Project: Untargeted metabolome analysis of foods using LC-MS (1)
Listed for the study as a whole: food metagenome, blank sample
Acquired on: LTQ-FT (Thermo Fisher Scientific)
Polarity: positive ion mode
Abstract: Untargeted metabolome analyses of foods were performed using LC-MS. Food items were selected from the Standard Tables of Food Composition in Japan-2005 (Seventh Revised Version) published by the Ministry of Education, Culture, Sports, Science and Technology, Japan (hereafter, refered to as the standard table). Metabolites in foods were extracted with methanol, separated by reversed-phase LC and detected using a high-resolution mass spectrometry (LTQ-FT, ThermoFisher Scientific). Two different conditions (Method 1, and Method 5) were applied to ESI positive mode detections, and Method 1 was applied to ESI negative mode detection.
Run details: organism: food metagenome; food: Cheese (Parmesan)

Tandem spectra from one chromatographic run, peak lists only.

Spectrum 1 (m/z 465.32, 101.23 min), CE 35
| m/z | rel. int. |
|---|---|
| 159.99 | 2 |
| 237.17 | 3 |
| 273.24 | 3 |
| 283.15 | 6 |
| 293.29 | 78 |
| 305.33 | 3 |
| 321.22 | 87 |
| 322.32 | 4 |
| 338.43 | 2 |
| 349.40 | 47 |
| 377.42 | 100 |
| 419.52 | 3 |
| 429.85 | 5 |
| 447.39 | 20 |

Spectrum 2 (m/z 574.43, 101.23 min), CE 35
| m/z | rel. int. |
|---|---|
| 327.38 | 3 |
| 355.27 | 8 |
| 425.37 | 100 |
| 442.74 | 3 |
| 555.66 | 2 |
| 556.52 | 4 |
| 557.35 | 2 |

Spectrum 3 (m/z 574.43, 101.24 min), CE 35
| m/z | rel. int. |
|---|---|
| 201.14 | 5 |
| 339.34 | 14 |
| 356.33 | 7 |
| 357.56 | 6 |
| 396.40 | 9 |
| 409.42 | 42 |
| 425.65 | 11 |
| 426.52 | 54 |
| 427.47 | 100 |
| 444.79 | 41 |
| 445.41 | 8 |
| 515.16 | 5 |
| 518.33 | 5 |
| 540.28 | 7 |

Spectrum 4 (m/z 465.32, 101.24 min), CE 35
| m/z | rel. int. |
|---|---|
| 167.06 | 9 |
| 294.23 | 6 |
| 295.18 | 7 |
| 321.37 | 7 |
| 322.26 | 6 |
| 323.29 | 78 |
| 328.57 | 5 |
| 349.21 | 4 |
| 351.44 | 7 |
| 378.53 | 21 |
| 379.45 | 100 |
| 407.40 | 6 |
| 421.03 | 5 |
| 449.18 | 16 |

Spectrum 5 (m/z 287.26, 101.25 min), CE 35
| m/z | rel. int. |
|---|---|
| 137.39 | 2 |
| 227.21 | 2 |
| 269.20 | 100 |
| 270.19 | 2 |

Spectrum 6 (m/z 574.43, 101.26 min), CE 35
| m/z | rel. int. |
|---|---|
| 262.27 | 2 |
| 327.21 | 4 |
| 355.30 | 7 |
| 425.39 | 100 |
| 443.11 | 4 |
| 556.50 | 5 |
| 557.43 | 3 |

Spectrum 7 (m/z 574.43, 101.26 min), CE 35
| m/z | rel. int. |
|---|---|
| 339.27 | 7 |
| 356.54 | 4 |
| 409.40 | 63 |
| 425.35 | 21 |
| 426.32 | 68 |
| 427.30 | 100 |
| 443.03 | 5 |
| 444.20 | 9 |
| 445.11 | 32 |
| 449.28 | 4 |
| 545.38 | 4 |
| 557.44 | 6 |
| 558.33 | 15 |
| 559.22 | 5 |

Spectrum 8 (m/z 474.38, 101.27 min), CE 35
| m/z | rel. int. |
|---|---|
| 327.34 | 6 |
| 355.41 | 13 |
| 425.33 | 100 |
| 456.36 | 3 |

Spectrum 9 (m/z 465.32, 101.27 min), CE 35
| m/z | rel. int. |
|---|---|
| 295.21 | 25 |
| 322.33 | 14 |
| 323.31 | 73 |
| 339.36 | 10 |
| 350.33 | 19 |
| 351.35 | 22 |
| 378.81 | 35 |
| 379.45 | 100 |
| 395.11 | 7 |
| 407.20 | 11 |
| 421.19 | 13 |
| 422.09 | 16 |
| 431.00 | 7 |
| 449.19 | 25 |

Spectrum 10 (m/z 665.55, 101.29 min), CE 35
| m/z | rel. int. |
|---|---|
| 383.42 | 39 |
| 400.98 | 8 |
| 411.39 | 13 |
| 457.30 | 3 |
| 493.51 | 23 |
| 511.32 | 6 |
| 521.58 | 100 |
| 538.51 | 3 |
| 539.26 | 32 |
| 559.60 | 4 |
| 561.24 | 2 |
| 577.53 | 4 |
| 595.40 | 7 |
| 647.80 | 4 |

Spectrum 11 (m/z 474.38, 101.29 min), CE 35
| m/z | rel. int. |
|---|---|
| 327.30 | 4 |
| 355.45 | 8 |
| 425.48 | 100 |
| 443.16 | 3 |
| 456.25 | 6 |

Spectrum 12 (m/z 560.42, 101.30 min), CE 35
| m/z | rel. int. |
|---|---|
| 355.40 | 6 |
| 425.43 | 100 |
| 442.47 | 2 |
| 443.21 | 3 |
| 511.50 | 2 |
| 524.17 | 2 |
| 542.66 | 3 |
| 543.41 | 4 |

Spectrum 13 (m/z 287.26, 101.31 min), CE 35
| m/z | rel. int. |
|---|---|
| 269.14 | 100 |

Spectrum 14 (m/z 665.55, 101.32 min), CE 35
| m/z | rel. int. |
|---|---|
| 383.45 | 25 |
| 400.84 | 7 |
| 411.54 | 2 |
| 429.10 | 3 |
| 493.50 | 16 |
| 511.50 | 7 |
| 521.57 | 100 |
| 538.58 | 12 |
| 539.22 | 32 |
| 595.52 | 2 |
| 647.92 | 2 |

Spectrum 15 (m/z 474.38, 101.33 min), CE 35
| m/z | rel. int. |
|---|---|
| 327.19 | 4 |
| 355.35 | 15 |
| 425.42 | 100 |
| 456.44 | 3 |

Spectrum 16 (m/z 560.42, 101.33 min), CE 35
| m/z | rel. int. |
|---|---|
| 355.38 | 6 |
| 411.25 | 3 |
| 425.46 | 100 |
| 442.87 | 6 |
| 542.52 | 7 |
| 543.51 | 3 |

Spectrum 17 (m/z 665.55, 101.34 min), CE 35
| m/z | rel. int. |
|---|---|
| 383.46 | 27 |
| 401.19 | 8 |
| 411.42 | 5 |
| 493.55 | 9 |
| 511.04 | 3 |
| 521.60 | 100 |
| 538.60 | 4 |
| 539.23 | 33 |
| 559.63 | 3 |
| 577.58 | 2 |
| 647.50 | 2 |

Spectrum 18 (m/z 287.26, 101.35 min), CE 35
| m/z | rel. int. |
|---|---|
| 71.78 | 2 |
| 239.04 | 3 |
| 257.02 | 4 |
| 260.12 | 3 |
| 270.13 | 100 |

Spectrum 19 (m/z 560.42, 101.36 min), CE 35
| m/z | rel. int. |
|---|---|
| 355.42 | 6 |
| 425.45 | 100 |
| 442.97 | 7 |
| 511.40 | 2 |
| 524.11 | 4 |
| 542.56 | 4 |

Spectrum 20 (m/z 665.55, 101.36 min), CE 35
| m/z | rel. int. |
|---|---|
| 383.39 | 32 |
| 384.32 | 15 |
| 401.17 | 11 |
| 402.26 | 4 |
| 494.57 | 3 |
| 511.78 | 5 |
| 521.52 | 100 |
| 522.54 | 93 |
| 538.69 | 13 |
| 539.32 | 30 |
| 540.32 | 32 |
| 559.94 | 5 |
| 578.71 | 5 |
| 648.52 | 4 |

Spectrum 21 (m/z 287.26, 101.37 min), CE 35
| m/z | rel. int. |
|---|---|
| 133.83 | 3 |
| 157.87 | 3 |
| 194.23 | 6 |
| 218.14 | 3 |
| 219.89 | 3 |
| 231.27 | 2 |
| 239.20 | 4 |
| 253.32 | 5 |
| 256.89 | 7 |
| 270.13 | 100 |

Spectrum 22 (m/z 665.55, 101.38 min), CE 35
| m/z | rel. int. |
|---|---|
| 383.42 | 37 |
| 384.44 | 25 |
| 401.07 | 8 |
| 402.13 | 5 |
| 411.54 | 4 |
| 493.69 | 4 |
| 494.58 | 3 |
| 521.57 | 91 |
| 522.57 | 100 |
| 539.19 | 29 |
| 540.19 | 34 |
| 560.71 | 3 |
| 562.52 | 3 |
| 577.63 | 2 |

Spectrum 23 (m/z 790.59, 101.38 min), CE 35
| m/z | rel. int. |
|---|---|
| 315.20 | 10 |
| 327.34 | 4 |
| 353.18 | 4 |
| 380.44 | 4 |
| 408.35 | 4 |
| 441.44 | 5 |
| 534.73 | 5 |
| 591.33 | 5 |
| 618.93 | 4 |
| 655.55 | 7 |
| 729.54 | 7 |
| 737.75 | 5 |
| 772.64 | 28 |
| 773.38 | 100 |

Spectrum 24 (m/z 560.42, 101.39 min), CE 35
| m/z | rel. int. |
|---|---|
| 173.20 | 5 |
| 333.41 | 5 |
| 339.38 | 9 |
| 355.33 | 5 |
| 409.49 | 100 |
| 425.28 | 24 |
| 426.57 | 61 |
| 427.42 | 92 |
| 443.93 | 8 |
| 445.01 | 43 |
| 516.47 | 5 |
| 527.07 | 6 |
| 543.61 | 8 |
| 544.36 | 12 |

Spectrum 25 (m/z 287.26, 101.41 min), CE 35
| m/z | rel. int. |
|---|---|
| 91.22 | 2 |
| 256.95 | 3 |
| 270.17 | 100 |

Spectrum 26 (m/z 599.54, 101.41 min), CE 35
| m/z | rel. int. |
|---|---|
| 265.30 | 17 |
| 286.99 | 14 |
| 353.56 | 13 |
| 379.34 | 16 |
| 381.34 | 13 |
| 411.42 | 12 |
| 416.33 | 17 |
| 453.51 | 18 |
| 511.40 | 17 |
| 555.35 | 14 |
| 568.18 | 21 |
| 580.65 | 59 |
| 581.39 | 100 |
| 582.19 | 49 |

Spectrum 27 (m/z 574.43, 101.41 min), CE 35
| m/z | rel. int. |
|---|---|
| 355.24 | 5 |
| 356.33 | 2 |
| 425.36 | 100 |
| 426.41 | 45 |
| 442.72 | 6 |
| 443.71 | 3 |
| 456.30 | 2 |
| 487.33 | 2 |

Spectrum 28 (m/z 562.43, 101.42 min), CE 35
| m/z | rel. int. |
|---|---|
| 335.48 | 9 |
| 339.25 | 14 |
| 355.40 | 6 |
| 395.30 | 6 |
| 409.42 | 100 |
| 425.39 | 40 |
| 426.36 | 25 |
| 427.42 | 98 |
| 444.87 | 59 |
| 447.09 | 6 |
| 513.67 | 6 |
| 517.59 | 7 |
| 527.41 | 5 |
| 544.18 | 17 |

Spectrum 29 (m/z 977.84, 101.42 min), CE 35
| m/z | rel. int. |
|---|---|
| 695.70 | 100 |
| 833.84 | 12 |

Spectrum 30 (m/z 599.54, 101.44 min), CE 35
| m/z | rel. int. |
|---|---|
| 337.28 | 23 |
| 398.38 | 22 |
| 437.65 | 12 |
| 455.32 | 15 |
| 464.30 | 13 |
| 553.49 | 11 |
| 564.47 | 13 |
| 567.06 | 11 |
| 567.67 | 15 |
| 568.36 | 45 |
| 580.20 | 21 |
| 581.22 | 100 |
| 582.34 | 35 |
| 584.09 | 14 |

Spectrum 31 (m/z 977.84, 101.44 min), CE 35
| m/z | rel. int. |
|---|---|
| 695.79 | 100 |
| 833.86 | 12 |

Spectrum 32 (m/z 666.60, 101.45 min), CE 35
| m/z | rel. int. |
|---|---|
| 383.44 | 27 |
| 384.51 | 14 |
| 401.18 | 6 |
| 402.04 | 4 |
| 494.60 | 2 |
| 521.50 | 60 |
| 522.57 | 100 |
| 539.29 | 30 |
| 540.28 | 31 |
| 560.67 | 4 |
| 562.10 | 3 |
| 578.57 | 2 |
| 648.58 | 3 |

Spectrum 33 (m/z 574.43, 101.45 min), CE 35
| m/z | rel. int. |
|---|---|
| 355.28 | 6 |
| 425.39 | 100 |
| 426.36 | 45 |
| 442.87 | 4 |
| 444.03 | 2 |
| 556.65 | 4 |
| 557.55 | 5 |

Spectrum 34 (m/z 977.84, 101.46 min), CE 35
| m/z | rel. int. |
|---|---|
| 297.41 | 3 |
| 694.06 | 2 |
| 695.76 | 100 |
| 696.80 | 55 |
| 807.29 | 4 |
| 833.72 | 16 |
| 834.93 | 9 |
| 844.42 | 6 |
| 852.25 | 5 |
| 890.97 | 3 |
| 960.72 | 3 |
| 962.32 | 6 |

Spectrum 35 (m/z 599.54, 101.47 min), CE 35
| m/z | rel. int. |
|---|---|
| 262.35 | 45 |
| 319.50 | 15 |
| 329.32 | 34 |
| 370.41 | 44 |
| 438.05 | 35 |
| 441.35 | 17 |
| 450.33 | 32 |
| 487.43 | 17 |
| 488.24 | 28 |
| 546.65 | 36 |
| 557.76 | 24 |
| 580.43 | 100 |
| 581.24 | 62 |
| 581.99 | 22 |

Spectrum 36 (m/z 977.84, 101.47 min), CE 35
| m/z | rel. int. |
|---|---|
| 695.78 | 100 |
| 723.78 | 2 |
| 833.92 | 16 |

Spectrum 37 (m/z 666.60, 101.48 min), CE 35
| m/z | rel. int. |
|---|---|
| 383.41 | 21 |
| 384.31 | 22 |
| 400.92 | 6 |
| 402.12 | 3 |
| 521.56 | 35 |
| 522.61 | 100 |
| 539.27 | 11 |
| 540.19 | 43 |
| 559.16 | 2 |
| 560.49 | 3 |
| 648.64 | 4 |

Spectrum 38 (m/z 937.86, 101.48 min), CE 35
| m/z | rel. int. |
|---|---|
| 417.13 | 100 |
| 431.12 | 74 |
| 547.19 | 14 |
| 593.07 | 16 |
| 625.70 | 27 |
| 642.76 | 17 |
| 685.73 | 19 |
| 710.21 | 13 |
| 766.19 | 17 |
| 872.68 | 17 |
| 901.47 | 15 |
| 919.38 | 36 |
| 920.33 | 30 |
| 921.85 | 18 |

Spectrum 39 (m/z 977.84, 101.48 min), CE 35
| m/z | rel. int. |
|---|---|
| 321.31 | 3 |
| 503.46 | 2 |
| 512.65 | 3 |
| 695.70 | 79 |
| 696.75 | 100 |
| 834.75 | 32 |
| 960.64 | 5 |

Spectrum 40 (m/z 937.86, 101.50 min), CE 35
| m/z | rel. int. |
|---|---|
| 415.25 | 14 |
| 417.20 | 100 |
| 431.23 | 68 |
| 435.38 | 16 |
| 458.56 | 10 |
| 625.47 | 28 |
| 631.48 | 11 |
| 669.67 | 9 |
| 685.80 | 12 |
| 768.85 | 10 |
| 789.82 | 8 |
| 901.50 | 12 |
| 919.71 | 27 |
| 921.78 | 13 |

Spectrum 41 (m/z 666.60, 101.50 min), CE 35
| m/z | rel. int. |
|---|---|
| 383.36 | 26 |
| 384.39 | 22 |
| 400.92 | 5 |
| 402.04 | 6 |
| 521.59 | 53 |
| 522.57 | 100 |
| 539.20 | 24 |
| 540.31 | 31 |
| 561.77 | 3 |
| 648.82 | 3 |

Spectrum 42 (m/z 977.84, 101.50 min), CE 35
| m/z | rel. int. |
|---|---|
| 672.64 | 2 |
| 695.72 | 91 |
| 696.81 | 100 |
| 833.97 | 9 |
| 834.96 | 12 |

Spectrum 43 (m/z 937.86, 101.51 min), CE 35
| m/z | rel. int. |
|---|---|
| 417.15 | 100 |
| 418.23 | 21 |
| 431.12 | 56 |
| 432.10 | 16 |
| 435.24 | 10 |
| 458.13 | 9 |
| 496.43 | 12 |
| 625.84 | 14 |
| 626.54 | 9 |
| 644.09 | 10 |
| 669.30 | 16 |
| 685.62 | 7 |
| 686.84 | 6 |
| 920.38 | 16 |

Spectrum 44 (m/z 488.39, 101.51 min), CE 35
| m/z | rel. int. |
|---|---|
| 239.25 | 18 |
| 261.13 | 12 |
| 283.16 | 15 |
| 317.14 | 29 |
| 347.14 | 19 |
| 425.32 | 100 |
| 426.28 | 14 |
| 432.63 | 19 |
| 439.45 | 22 |
| 442.42 | 19 |
| 453.21 | 13 |
| 457.37 | 19 |
| 470.02 | 52 |
| 470.91 | 28 |

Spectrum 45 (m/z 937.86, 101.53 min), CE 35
| m/z | rel. int. |
|---|---|
| 288.88 | 25 |
| 415.22 | 21 |
| 417.31 | 100 |
| 431.20 | 96 |
| 432.94 | 30 |
| 625.50 | 70 |
| 673.94 | 64 |
| 685.73 | 42 |
| 852.12 | 53 |
| 863.64 | 33 |
| 864.61 | 19 |
| 901.83 | 20 |
| 906.91 | 22 |
| 920.19 | 26 |

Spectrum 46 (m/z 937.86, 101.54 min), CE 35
| m/z | rel. int. |
|---|---|
| 417.18 | 100 |
| 418.29 | 13 |
| 420.41 | 6 |
| 431.06 | 41 |
| 431.96 | 12 |
| 625.38 | 18 |
| 626.11 | 12 |
| 658.51 | 6 |
| 670.32 | 6 |
| 685.57 | 17 |
| 686.67 | 14 |
| 863.19 | 7 |
| 920.29 | 12 |
| 921.08 | 10 |

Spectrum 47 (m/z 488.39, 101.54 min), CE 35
| m/z | rel. int. |
|---|---|
| 291.44 | 30 |
| 316.16 | 23 |
| 317.24 | 45 |
| 339.20 | 17 |
| 372.31 | 48 |
| 373.29 | 24 |
| 425.33 | 100 |
| 432.43 | 53 |
| 439.14 | 29 |
| 444.12 | 12 |
| 444.73 | 15 |
| 470.36 | 71 |
| 471.43 | 28 |
| 473.30 | 36 |

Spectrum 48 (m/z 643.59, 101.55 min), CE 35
| m/z | rel. int. |
|---|---|
| 284.29 | 33 |
| 300.51 | 14 |
| 373.48 | 14 |
| 434.09 | 18 |
| 488.36 | 15 |
| 494.69 | 19 |
| 527.00 | 14 |
| 555.63 | 15 |
| 573.18 | 16 |
| 597.68 | 16 |
| 607.60 | 15 |
| 608.48 | 14 |
| 625.48 | 100 |
| 626.52 | 62 |

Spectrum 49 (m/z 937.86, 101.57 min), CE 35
| m/z | rel. int. |
|---|---|
| 359.83 | 9 |
| 417.23 | 100 |
| 418.22 | 17 |
| 431.15 | 49 |
| 433.22 | 9 |
| 435.16 | 9 |
| 625.56 | 6 |
| 626.49 | 15 |
| 643.15 | 6 |
| 669.26 | 13 |
| 685.65 | 22 |
| 686.67 | 7 |
| 836.81 | 9 |
| 920.72 | 12 |

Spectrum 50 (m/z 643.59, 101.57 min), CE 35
| m/z | rel. int. |
|---|---|
| 301.39 | 30 |
| 343.25 | 28 |
| 345.01 | 16 |
| 373.40 | 16 |
| 386.04 | 16 |
| 433.02 | 22 |
| 434.18 | 19 |
| 527.44 | 18 |
| 594.11 | 18 |
| 607.67 | 25 |
| 624.90 | 44 |
| 625.57 | 100 |
| 626.25 | 65 |
| 643.95 | 19 |

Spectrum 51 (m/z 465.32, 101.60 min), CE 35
| m/z | rel. int. |
|---|---|
| 237.21 | 3 |
| 293.27 | 13 |
| 321.24 | 100 |
| 349.39 | 4 |
| 377.35 | 84 |
| 378.46 | 3 |
| 446.46 | 2 |
| 447.41 | 6 |

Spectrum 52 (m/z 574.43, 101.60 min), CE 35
| m/z | rel. int. |
|---|---|
| 355.38 | 13 |
| 425.36 | 100 |
| 443.25 | 2 |

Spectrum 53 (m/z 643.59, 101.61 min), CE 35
| m/z | rel. int. |
|---|---|
| 249.49 | 28 |
| 288.02 | 27 |
| 328.21 | 32 |
| 331.36 | 29 |
| 373.56 | 47 |
| 492.21 | 38 |
| 508.34 | 31 |
| 520.71 | 30 |
| 565.30 | 34 |
| 608.24 | 40 |
| 612.34 | 23 |
| 625.46 | 47 |
| 626.12 | 100 |
| 626.73 | 43 |

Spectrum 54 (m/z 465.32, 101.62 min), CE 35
| m/z | rel. int. |
|---|---|
| 261.64 | 2 |
| 282.98 | 6 |
| 293.37 | 11 |
| 315.00 | 2 |
| 321.30 | 99 |
| 322.22 | 5 |
| 346.86 | 4 |
| 355.59 | 4 |
| 377.39 | 100 |
| 447.64 | 6 |
| 455.92 | 4 |

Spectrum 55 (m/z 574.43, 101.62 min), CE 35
| m/z | rel. int. |
|---|---|
| 355.35 | 14 |
| 425.36 | 100 |
| 442.89 | 5 |
| 556.37 | 3 |

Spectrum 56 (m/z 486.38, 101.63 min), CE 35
| m/z | rel. int. |
|---|---|
| 209.07 | 3 |
| 332.88 | 6 |
| 341.16 | 4 |
| 375.37 | 3 |
| 381.23 | 3 |
| 390.49 | 4 |
| 400.36 | 5 |
| 402.24 | 4 |
| 419.26 | 3 |
| 429.70 | 3 |
| 451.35 | 100 |
| 452.02 | 5 |
| 468.40 | 37 |
| 469.28 | 33 |

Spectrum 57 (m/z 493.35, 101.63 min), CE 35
| m/z | rel. int. |
|---|---|
| 265.10 | 6 |
| 293.30 | 11 |
| 320.76 | 40 |
| 321.40 | 70 |
| 331.36 | 12 |
| 349.47 | 8 |
| 376.61 | 8 |
| 377.39 | 100 |
| 378.41 | 5 |
| 381.45 | 24 |
| 457.34 | 6 |
| 461.26 | 8 |
| 474.40 | 8 |
| 475.48 | 21 |

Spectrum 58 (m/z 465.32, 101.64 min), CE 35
| m/z | rel. int. |
|---|---|
| 283.19 | 2 |
| 293.25 | 11 |
| 321.33 | 100 |
| 349.33 | 5 |
| 377.40 | 89 |
| 447.37 | 3 |

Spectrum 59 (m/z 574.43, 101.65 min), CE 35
| m/z | rel. int. |
|---|---|
| 355.36 | 6 |
| 425.42 | 100 |
| 442.12 | 3 |
| 487.55 | 3 |

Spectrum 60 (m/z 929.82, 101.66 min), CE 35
| m/z | rel. int. |
|---|---|
| 911.82 | 100 |

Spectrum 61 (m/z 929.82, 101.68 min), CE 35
| m/z | rel. int. |
|---|---|
| 625.48 | 3 |
| 911.85 | 100 |

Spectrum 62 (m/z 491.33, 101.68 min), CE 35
| m/z | rel. int. |
|---|---|
| 223.16 | 3 |
| 235.13 | 3 |
| 302.18 | 3 |
| 319.35 | 100 |
| 320.32 | 5 |
| 364.60 | 3 |
| 375.39 | 84 |
| 376.44 | 2 |
| 385.85 | 3 |
| 403.66 | 5 |
| 473.36 | 9 |

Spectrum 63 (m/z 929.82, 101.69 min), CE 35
| m/z | rel. int. |
|---|---|
| 625.83 | 2 |
| 911.98 | 47 |
| 912.92 | 100 |

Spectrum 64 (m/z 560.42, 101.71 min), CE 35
| m/z | rel. int. |
|---|---|
| 355.40 | 12 |
| 425.38 | 100 |
| 442.50 | 2 |
| 453.32 | 3 |
| 524.44 | 2 |
| 542.48 | 3 |

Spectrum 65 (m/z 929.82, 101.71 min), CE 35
| m/z | rel. int. |
|---|---|
| 911.81 | 100 |

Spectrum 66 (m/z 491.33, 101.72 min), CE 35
| m/z | rel. int. |
|---|---|
| 173.12 | 3 |
| 291.33 | 8 |
| 319.30 | 98 |
| 320.44 | 3 |
| 321.28 | 3 |
| 348.38 | 2 |
| 365.47 | 2 |
| 375.29 | 100 |
| 376.38 | 6 |
| 403.45 | 3 |
| 472.82 | 2 |
| 473.56 | 9 |

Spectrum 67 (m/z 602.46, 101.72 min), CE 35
| m/z | rel. int. |
|---|---|
| 173.24 | 5 |
| 337.23 | 14 |
| 353.21 | 9 |
| 355.40 | 6 |
| 435.32 | 68 |
| 451.34 | 16 |
| 452.59 | 100 |
| 453.40 | 96 |
| 470.65 | 15 |
| 471.33 | 10 |
| 514.44 | 8 |
| 583.63 | 8 |
| 584.29 | 66 |
| 585.32 | 18 |

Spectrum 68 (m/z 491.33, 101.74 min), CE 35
| m/z | rel. int. |
|---|---|
| 291.25 | 3 |
| 319.27 | 100 |
| 320.20 | 4 |
| 375.33 | 69 |
| 473.42 | 7 |

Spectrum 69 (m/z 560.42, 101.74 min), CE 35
| m/z | rel. int. |
|---|---|
| 355.31 | 7 |
| 425.34 | 100 |
| 442.92 | 3 |
| 453.49 | 3 |
| 524.65 | 2 |
| 542.40 | 4 |

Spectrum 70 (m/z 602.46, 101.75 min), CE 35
| m/z | rel. int. |
|---|---|
| 173.05 | 11 |
| 331.39 | 7 |
| 337.38 | 10 |
| 354.33 | 7 |
| 435.39 | 64 |
| 449.48 | 7 |
| 451.55 | 23 |
| 452.49 | 77 |
| 453.47 | 100 |
| 471.09 | 11 |
| 535.42 | 5 |
| 583.97 | 26 |
| 584.62 | 22 |
| 585.49 | 8 |

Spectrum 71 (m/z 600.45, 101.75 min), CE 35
| m/z | rel. int. |
|---|---|
| 353.46 | 10 |
| 451.37 | 100 |
| 469.18 | 4 |
| 581.98 | 5 |
| 583.35 | 4 |

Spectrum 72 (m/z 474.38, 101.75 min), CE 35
| m/z | rel. int. |
|---|---|
| 327.48 | 3 |
| 355.22 | 14 |
| 361.45 | 2 |
| 369.43 | 3 |
| 425.38 | 100 |
| 456.70 | 3 |

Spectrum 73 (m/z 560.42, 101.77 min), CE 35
| m/z | rel. int. |
|---|---|
| 355.34 | 8 |
| 425.45 | 100 |
| 442.94 | 6 |
| 542.37 | 4 |

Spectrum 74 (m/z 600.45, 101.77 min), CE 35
| m/z | rel. int. |
|---|---|
| 353.26 | 10 |
| 451.46 | 100 |
| 469.20 | 7 |
| 581.57 | 2 |
| 582.37 | 9 |
| 583.37 | 5 |

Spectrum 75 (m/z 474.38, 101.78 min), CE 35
| m/z | rel. int. |
|---|---|
| 355.35 | 12 |
| 425.35 | 100 |
| 456.53 | 2 |

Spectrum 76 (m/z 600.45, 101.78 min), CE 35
| m/z | rel. int. |
|---|---|
| 173.33 | 10 |
| 337.38 | 12 |
| 355.43 | 8 |
| 435.42 | 75 |
| 443.42 | 7 |
| 451.40 | 15 |
| 452.38 | 54 |
| 453.41 | 100 |
| 471.01 | 33 |
| 484.90 | 7 |
| 552.39 | 6 |
| 566.26 | 7 |
| 583.89 | 26 |
| 584.53 | 29 |

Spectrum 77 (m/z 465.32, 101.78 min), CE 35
| m/z | rel. int. |
|---|---|
| 266.03 | 4 |
| 293.58 | 12 |
| 294.36 | 12 |
| 321.32 | 100 |
| 322.32 | 59 |
| 323.36 | 4 |
| 349.14 | 5 |
| 377.44 | 51 |
| 378.32 | 32 |
| 421.18 | 11 |
| 435.42 | 5 |
| 438.42 | 5 |
| 448.44 | 11 |
| 449.47 | 6 |

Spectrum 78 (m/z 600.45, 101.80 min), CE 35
| m/z | rel. int. |
|---|---|
| 353.32 | 12 |
| 451.42 | 100 |
| 469.15 | 5 |
| 554.20 | 3 |
| 565.11 | 3 |
| 582.31 | 4 |
| 583.27 | 6 |

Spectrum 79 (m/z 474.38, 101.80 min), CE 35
| m/z | rel. int. |
|---|---|
| 355.38 | 11 |
| 425.36 | 100 |
| 443.02 | 3 |

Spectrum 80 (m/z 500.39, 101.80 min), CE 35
| m/z | rel. int. |
|---|---|
| 173.18 | 4 |
| 353.37 | 21 |
| 451.47 | 100 |
| 468.84 | 3 |
| 469.46 | 4 |
| 482.35 | 4 |

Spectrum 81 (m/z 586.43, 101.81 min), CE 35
| m/z | rel. int. |
|---|---|
| 243.21 | 2 |
| 353.35 | 15 |
| 421.46 | 2 |
| 437.57 | 3 |
| 451.37 | 100 |
| 467.37 | 7 |
| 469.16 | 9 |
| 536.72 | 5 |
| 568.32 | 18 |
| 569.31 | 4 |

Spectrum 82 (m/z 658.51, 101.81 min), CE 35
| m/z | rel. int. |
|---|---|
| 264.94 | 5 |
| 271.08 | 4 |
| 309.13 | 6 |
| 315.00 | 12 |
| 353.16 | 2 |
| 459.37 | 11 |
| 490.91 | 3 |
| 523.27 | 4 |
| 553.21 | 3 |
| 597.28 | 3 |
| 640.66 | 17 |
| 641.37 | 100 |

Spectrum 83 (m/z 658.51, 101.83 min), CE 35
| m/z | rel. int. |
|---|---|
| 265.20 | 3 |
| 271.27 | 4 |
| 309.14 | 3 |
| 315.09 | 5 |
| 459.27 | 6 |
| 509.09 | 2 |
| 513.64 | 2 |
| 523.14 | 3 |
| 553.29 | 3 |
| 622.67 | 3 |
| 641.31 | 100 |

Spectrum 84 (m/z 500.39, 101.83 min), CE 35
| m/z | rel. int. |
|---|---|
| 173.09 | 3 |
| 353.36 | 18 |
| 451.45 | 100 |
| 469.36 | 5 |
| 482.21 | 3 |

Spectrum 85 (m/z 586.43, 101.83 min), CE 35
| m/z | rel. int. |
|---|---|
| 353.34 | 9 |
| 451.47 | 100 |
| 467.30 | 4 |
| 469.25 | 2 |
| 550.88 | 5 |
| 568.25 | 7 |

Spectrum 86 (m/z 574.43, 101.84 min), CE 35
| m/z | rel. int. |
|---|---|
| 355.43 | 7 |
| 356.31 | 2 |
| 425.35 | 100 |
| 426.43 | 46 |
| 442.71 | 3 |
| 443.39 | 3 |
| 444.15 | 2 |
| 525.51 | 3 |
| 556.67 | 3 |

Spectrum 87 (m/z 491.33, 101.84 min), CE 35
| m/z | rel. int. |
|---|---|
| 229.18 | 14 |
| 247.21 | 11 |
| 265.19 | 18 |
| 285.05 | 12 |
| 293.54 | 12 |
| 319.29 | 31 |
| 320.34 | 58 |
| 321.30 | 100 |
| 375.36 | 18 |
| 376.58 | 56 |
| 377.40 | 76 |
| 378.33 | 13 |
| 465.37 | 11 |
| 474.96 | 16 |

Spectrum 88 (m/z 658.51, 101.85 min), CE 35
| m/z | rel. int. |
|---|---|
| 220.99 | 2 |
| 270.53 | 3 |
| 271.14 | 4 |
| 309.19 | 5 |
| 315.02 | 7 |
| 353.09 | 5 |
| 419.39 | 3 |
| 447.16 | 3 |
| 459.22 | 8 |
| 509.17 | 2 |
| 523.01 | 3 |
| 553.42 | 3 |
| 597.44 | 3 |
| 641.35 | 100 |

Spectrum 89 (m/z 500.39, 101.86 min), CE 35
| m/z | rel. int. |
|---|---|
| 173.05 | 4 |
| 353.30 | 22 |
| 451.39 | 100 |
| 469.32 | 7 |
| 482.55 | 3 |

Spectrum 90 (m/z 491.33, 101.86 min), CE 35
| m/z | rel. int. |
|---|---|
| 291.07 | 5 |
| 293.26 | 24 |
| 319.35 | 21 |
| 320.37 | 24 |
| 321.36 | 100 |
| 349.37 | 15 |
| 375.38 | 21 |
| 376.41 | 36 |
| 377.42 | 88 |
| 381.36 | 8 |
| 382.52 | 7 |
| 405.38 | 13 |
| 451.96 | 5 |
| 475.38 | 37 |

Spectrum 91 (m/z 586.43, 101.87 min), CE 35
| m/z | rel. int. |
|---|---|
| 196.79 | 2 |
| 353.35 | 10 |
| 451.39 | 100 |
| 469.15 | 7 |
| 518.68 | 3 |
| 519.61 | 3 |
| 536.67 | 3 |
| 537.37 | 4 |
| 551.42 | 2 |
| 568.21 | 15 |
| 569.20 | 3 |
